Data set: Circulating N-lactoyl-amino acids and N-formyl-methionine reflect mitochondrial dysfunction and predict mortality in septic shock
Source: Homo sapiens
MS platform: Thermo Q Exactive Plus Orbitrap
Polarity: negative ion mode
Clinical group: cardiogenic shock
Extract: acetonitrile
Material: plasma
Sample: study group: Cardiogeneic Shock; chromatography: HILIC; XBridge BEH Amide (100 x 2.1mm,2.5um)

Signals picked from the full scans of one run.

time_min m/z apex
2.73 209.068 6.8e4
2.73 558.305 6.7e4
2.73 553.326 4.9e4
2.73 228.028 3.3e4
2.73 135.056 3.2e4
2.73 104.026 3.2e4
2.75 140.047 1.1e5
2.75 269.151 1.1e5
2.75 218.989 7.9e4
2.75 260.064 6.8e4
2.75 166.027 5.3e4
2.75 313.025 3.3e4
2.75 348.104 3.2e4
2.77 293.055 7.2e5
2.77 257.078 4.5e5
2.77 227.087 2.3e5
2.77 125.036 2.1e5
2.77 203.027 2.1e5
2.77 167.066 2.0e5
2.77 203.042 1.2e5
2.77 86.970 1.1e5
2.77 197.022 1.0e5
2.77 144.967 7.7e4
2.77 317.099 6.7e4
2.77 119.068 4.6e4
2.77 211.056 4.4e4
2.79 200.017 5.6e5
2.79 197.007 3.9e5
2.79 169.012 2.8e5
2.79 161.046 2.6e5
2.79 320.074 2.1e5
2.79 127.001 2.0e5
2.79 87.012 1.5e5
2.79 130.011 1.2e5
2.79 221.999 1.1e5
2.79 244.029 9.2e4
2.79 506.265 8.9e4
2.79 125.900 6.9e4
2.79 225.009 4.7e4
2.79 310.015 4.5e4
2.79 212.981 4.3e4
2.79 227.054 4.1e4
2.79 151.996 4.0e4
2.79 210.088 3.8e4
2.79 199.038 3.7e4
2.79 74.962 3.7e4
2.79 205.040 3.3e4
2.81 143.108 6.4e5
2.81 172.022 2.1e5
2.81 282.048 1.0e5
2.81 155.071 9.2e4
2.81 349.242 7.5e4
2.81 74.025 7.3e4
2.81 147.977 5.4e4
2.81 345.094 4.5e4
2.81 102.010 3.6e4
2.81 196.048 3.5e4
2.83 118.059 5.9e5
2.83 300.040 6.0e4
2.83 346.124 5.9e4
2.83 117.059 5.7e4
2.83 146.966 5.4e4
2.83 281.089 4.5e4
2.85 436.136 4.8e5
2.85 114.936 2.2e5
2.85 163.061 6.0e4
2.85 340.104 4.6e4
2.85 120.057 4.5e4
2.85 155.007 3.3e4
2.85 220.094 3.2e4
2.85 477.214 3.2e4
2.87 178.042 6.4e5
2.87 87.045 5.2e5
2.87 131.071 3.2e5
2.87 167.035 2.9e5
2.87 178.039 2.4e5
2.87 125.024 1.9e5
2.87 90.022 1.1e5
2.87 310.031 9.1e4
2.87 362.119 6.4e4
2.87 281.124 5.5e4
2.87 100.012 5.3e4
2.87 233.155 3.9e4
2.89 288.049 4.4e5
2.89 263.029 4.2e5
2.89 291.059 3.6e5
2.89 119.017 2.6e5
2.89 77.040 1.5e5
2.89 113.061 8.6e4
2.89 313.041 5.6e4
2.89 261.075 4.3e4
2.89 267.109 4.2e4
2.89 199.059 3.9e4
2.89 241.047 3.9e4
2.89 107.025 3.7e4
2.89 401.058 3.2e4
2.91 128.035 3.0e5
2.91 157.051 2.8e5
2.91 395.065 1.3e5
2.91 178.023 1.2e5
2.91 87.007 1.1e5
2.91 117.060 7.2e4
2.91 117.052 6.5e4
2.91 304.023 6.0e4
2.91 352.016 5.7e4
2.91 236.953 5.6e4
2.91 266.067 3.4e4
2.93 277.976 6.5e5
2.93 89.025 5.4e5
2.93 134.895 4.0e5
2.93 147.066 3.7e5
2.93 135.065 2.7e5
2.93 649.347 2.0e5
2.93 107.050 1.5e5
2.93 627.365 1.3e5
2.93 580.132 1.2e5
2.93 234.150 1.2e5
2.93 186.040 7.4e4
2.93 307.033 6.0e4
2.93 263.068 5.7e4
2.93 136.863 4.4e4
2.93 433.069 4.3e4
2.93 417.047 3.4e4
2.95 151.061 7.3e5
2.95 87.045 5.6e5
2.95 123.056 5.1e4
2.95 84.029 5.1e4
2.95 220.017 3.6e4
2.95 356.677 3.5e4
2.97 154.000 2.8e5
2.97 93.035 7.7e4
2.97 91.040 7.2e4
2.97 229.002 5.3e4
2.97 218.043 3.8e4
2.97 364.053 3.4e4
2.97 155.996 3.2e4
3.00 149.082 2.2e5
3.00 178.026 1.2e5
3.00 90.010 7.1e4
3.00 460.148 5.4e4
3.00 178.034 5.4e4
3.00 296.021 4.1e4
3.00 213.997 3.5e4
3.00 318.060 3.2e4
3.00 168.038 3.2e4
3.02 131.071 3.5e5
3.02 262.033 1.8e5
3.02 262.620 1.6e5
3.02 177.970 1.5e5
3.02 401.073 1.4e5
3.02 463.147 6.1e4
3.02 298.010 4.7e4
3.02 461.094 4.2e4
3.02 317.969 3.9e4
3.02 236.971 3.3e4
3.02 209.103 3.3e4
3.04 85.005 6.6e5
3.04 147.066 5.6e5
3.04 103.004 3.7e5
3.04 92.035 3.3e5
3.04 284.089 1.9e5
3.04 216.033 9.8e4
3.04 216.007 7.6e4
3.04 172.098 6.8e4
3.04 440.133 5.3e4
3.04 341.110 4.0e4
3.04 158.912 3.9e4
3.04 127.004 3.2e4
3.06 137.024 1.6e5
3.06 356.099 1.5e5
3.06 276.028 6.7e4
3.06 167.108 6.3e4
3.06 136.040 5.1e4
3.06 278.007 4.3e4
3.06 438.697 3.2e4
3.06 246.038 3.2e4
3.08 260.054 5.0e5
3.08 121.030 4.3e5
3.08 119.017 2.3e5
3.08 392.060 2.2e5
3.08 177.041 1.7e5
3.08 240.025 1.6e5
3.08 159.103 1.3e5
3.08 275.997 6.5e4
3.08 213.002 5.7e4
3.08 405.029 5.2e4
3.08 406.145 4.4e4
3.08 181.010 4.0e4
3.08 153.067 3.9e4
3.08 285.049 3.6e4
3.08 360.109 3.4e4
3.08 330.059 3.3e4
3.10 98.025 3.6e5
3.10 424.188 9.6e4
3.10 135.012 6.0e4
3.10 176.984 4.5e4
3.12 245.130 2.9e5
3.12 124.002 2.6e5
3.12 141.092 2.6e5
3.12 221.067 2.3e5
